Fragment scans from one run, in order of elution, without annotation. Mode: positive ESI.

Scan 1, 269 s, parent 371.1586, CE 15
10-50%: 132.995 140.004 146.106 149.132 151.054 159.987 178.058 182.073 192.065 193.124 194.942 204.003 211.042 233.129 259.910 266.152 274.106 275.054 292.127 293.824 298.723 315.003. >50%: 107.084 181.008 197.117 217.043 250.824 284.345.

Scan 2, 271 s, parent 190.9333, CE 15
10-50%: 116.931 129.984 132.902 135.047 150.917 177.057. >50%: 104.959 114.962 134.902 153.021 161.103 164.076 176.043.

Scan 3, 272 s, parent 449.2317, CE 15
10-50%: 100.111 133.073 144.934 145.109 161.137 179.071 215.889 217.034 227.130 236.985 244.995 258.017 272.029 274.106 275.119 275.864 277.143 298.028 301.046 323.136 356.914 371.031 404.082 411.023 433.858 442.430 449.237. >50%: 277.180.

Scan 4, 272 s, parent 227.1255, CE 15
10-50%: 100.933 102.028 105.069 110.954 121.065 124.968 128.896 129.076 132.084 133.984 136.942 147.994 150.965 151.004 166.079 167.915 168.922 181.082 185.110 187.005 201.141 224.063. >50%: 132.904 149.908.

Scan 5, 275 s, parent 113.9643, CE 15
>50%: 108.609.

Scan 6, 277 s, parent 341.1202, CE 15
10-50%: 130.063 137.027 162.031 163.112 164.871 166.086 170.060 191.901 194.987 206.941 208.930 211.039 223.865 239.870 242.087 247.072 250.063 257.019 261.092 265.832 305.021. >50%: 178.024 179.988 196.120 202.999 221.898 223.061 229.048.

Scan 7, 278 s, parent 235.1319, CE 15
10-50%: 106.955 107.049 110.978 115.056 118.922 130.914 133.915 134.058 148.066 149.094 151.915 169.914 169.937 174.992 177.062 177.103 179.039 184.134 185.925 192.857 195.912 209.017 221.087 221.878. >50%: 132.905 149.907 150.914 167.917.

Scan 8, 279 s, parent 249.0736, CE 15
<10%: 109.867 123.103 133.902 133.911 153.079 154.082 161.098 165.013 167.920 168.909 169.931 172.928 173.971 178.911 201.922 208.943 213.798 214.106 222.927 236.986. 10-50%: 132.904 150.915 167.915 168.927 190.931 190.935 193.170. >50%: 149.907.

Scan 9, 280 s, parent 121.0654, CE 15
>50%: 108.945.

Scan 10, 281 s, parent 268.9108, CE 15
10-50%: 133.904 150.916 159.007 174.902 175.924 182.031 191.925 192.869 193.104 194.913 208.892 211.099 229.053 254.076. >50%: 131.061 148.923 149.907 157.101 166.933 173.923 182.082 194.064 194.927 195.840 205.876 210.884 222.875 225.059.

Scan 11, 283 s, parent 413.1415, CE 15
10-50%: 120.088 165.056 189.069 191.989 200.061 205.858 208.106 210.094 223.843 224.054 240.049 240.833 251.017 253.054 253.823 287.071 287.903 292.058 294.855 311.843 313.860 353.987 356.092 368.084 369.833 375.137. >50%: 119.088 248.829.

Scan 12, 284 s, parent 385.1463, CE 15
10-50%: 111.962 135.082 139.961 169.860 185.138 191.015 192.888 194.091 204.834 226.883 257.085 273.855 293.105 304.796 311.113 331.930 343.040. >50%: 163.885 188.991 209.110 209.122 220.874 238.908 248.021 262.940 291.978 334.077 337.308.

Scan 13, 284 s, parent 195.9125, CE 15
10-50%: 169.038. >50%: 111.045 113.960 118.921 138.954 187.081.

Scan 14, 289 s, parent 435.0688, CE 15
10-50%: 135.121 137.063 159.039 177.020 187.043 199.024 209.081 214.908 229.087 229.976 232.051 271.794 289.071 296.061 299.089 302.029 311.835 311.844 319.089 323.083 324.053 354.099 362.071 370.168 393.828 396.025 415.996. >50%: 353.096.

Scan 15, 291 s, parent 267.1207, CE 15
10-50%: 132.904 133.907 134.035 143.937 148.926 149.059 149.909 150.916 153.022 153.057 155.075 156.888 159.118 165.952 166.932 171.139 173.031 175.912 179.095 184.151 197.040 200.930 204.894 222.008 225.112. >50%: 131.086 146.047 267.121.

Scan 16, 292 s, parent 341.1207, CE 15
10-50%: 145.062 147.992 153.022 158.999 161.061 183.109 187.982 190.027 204.881 209.028 225.959 226.140 234.902 240.049 283.701 327.960. >50%: 105.001 123.044 149.907 179.064 189.057 200.018 204.956 256.172 257.190 260.900 283.025 318.020.

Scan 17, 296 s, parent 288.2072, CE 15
10-50%: 105.073 111.044 116.935 119.021 120.089 132.994 133.104 148.923 181.057 184.016 189.872 203.011 207.842 209.876 214.101 227.886 228.878 241.048 247.038 247.882 272.067. >50%: 134.942 144.104 161.098 168.924 177.004 180.918 228.132.

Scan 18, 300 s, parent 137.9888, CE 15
>50%: 124.006.

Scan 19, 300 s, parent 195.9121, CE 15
10-50%: 138.951 189.888. >50%: 104.050 118.923 120.055 120.953 130.991 133.056 136.931 138.965 139.960 143.085 157.106 167.037 168.095 182.084.

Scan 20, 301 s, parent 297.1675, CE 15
>50%: 129.072 129.880 134.920 136.931 138.987 140.142 141.149 145.063 145.104 146.099 158.928 170.927 177.025 190.903 191.927 195.041 207.121 210.925 212.113 213.117 221.088 235.845 244.092 255.116 256.884 260.824 268.114 284.139.

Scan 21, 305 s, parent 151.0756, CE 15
>50%: 151.055.

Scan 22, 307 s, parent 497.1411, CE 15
<10%: 104.088 111.002 176.887 219.048 233.732 247.136 256.097 258.744 263.857 263.917 324.169 334.181 354.309 368.879 368.885 374.830 393.156 397.291 401.343 419.113 440.080 448.774 451.431 466.683 490.810. 10-50%: 322.109 322.118. >50%: 321.110.

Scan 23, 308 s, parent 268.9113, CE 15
10-50%: 109.104 128.146 131.050 136.936 145.067 148.923 166.937 167.915 178.860 184.944 194.907 198.928 199.931 200.072 205.065 210.880 214.165 218.799 225.097 228.076 229.891 235.080. >50%: 107.050 113.043 178.049 182.917 197.135 199.999.

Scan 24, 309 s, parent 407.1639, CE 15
10-50%: 123.080 130.982 131.051 158.974 171.036 180.080 189.145 200.048 200.999 203.067 206.115 216.082 217.276 229.124 231.138 231.936 232.136 233.113 245.049 260.102 273.024 279.132 293.960 298.340 308.962 308.973 372.779. >50%: 233.026.

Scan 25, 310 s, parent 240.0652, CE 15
10-50%: 108.960 124.993 132.894 135.078 136.159 140.141 149.032 161.156 162.820 195.116 213.859. >50%: 101.136 111.839 118.917 120.976 131.087 134.096 134.101 134.977 135.909 139.979 145.967 151.073 153.082 161.072 162.121 182.027 204.210.

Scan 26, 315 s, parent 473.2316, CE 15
10-50%: 107.050 121.103 122.029 131.088 144.103 157.036 182.904 193.099 197.099 242.138 251.900 252.137 257.970 263.951 279.086 284.964 287.779 296.187 297.174 301.255 312.217 316.879 387.358 419.247 420.133 457.347. >50%: 251.129 473.230.

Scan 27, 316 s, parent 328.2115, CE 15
<10%: 112.087 151.921 155.173 190.078 192.884 201.060 202.087 206.825 213.089 215.844 223.861 228.082 228.876 228.885 231.073 245.894 246.859 249.017 279.242 309.673 323.068. 10-50%: 120.083 125.097 134.097 211.873 239.048. >50%: 209.875 227.884.

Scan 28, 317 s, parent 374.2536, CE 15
10-50%: 108.999 115.056 133.102 144.955 148.076 149.059 149.132 154.070 165.993 169.074 171.013 184.146 184.998 201.168 219.038 232.833 239.051 243.095 262.045 264.806 277.018 307.854. >50%: 107.088 245.056 249.847 285.178 297.169 374.249.

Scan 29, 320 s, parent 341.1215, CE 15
10-50%: 107.884 124.994 127.868 135.960 164.904 169.100 170.054 171.067 180.862 185.927 196.996 197.992 199.112 224.002 240.049 243.928 249.086 264.874 285.042 287.028 306.072 307.113. >50%: 115.054 179.081 212.873 223.147 223.878 232.832.

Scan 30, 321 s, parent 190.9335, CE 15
10-50%: 103.053 128.041 132.901 134.893 167.077. >50%: 109.101 110.977 118.064 143.009 150.012.

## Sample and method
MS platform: Waters SYNAPT G2-S
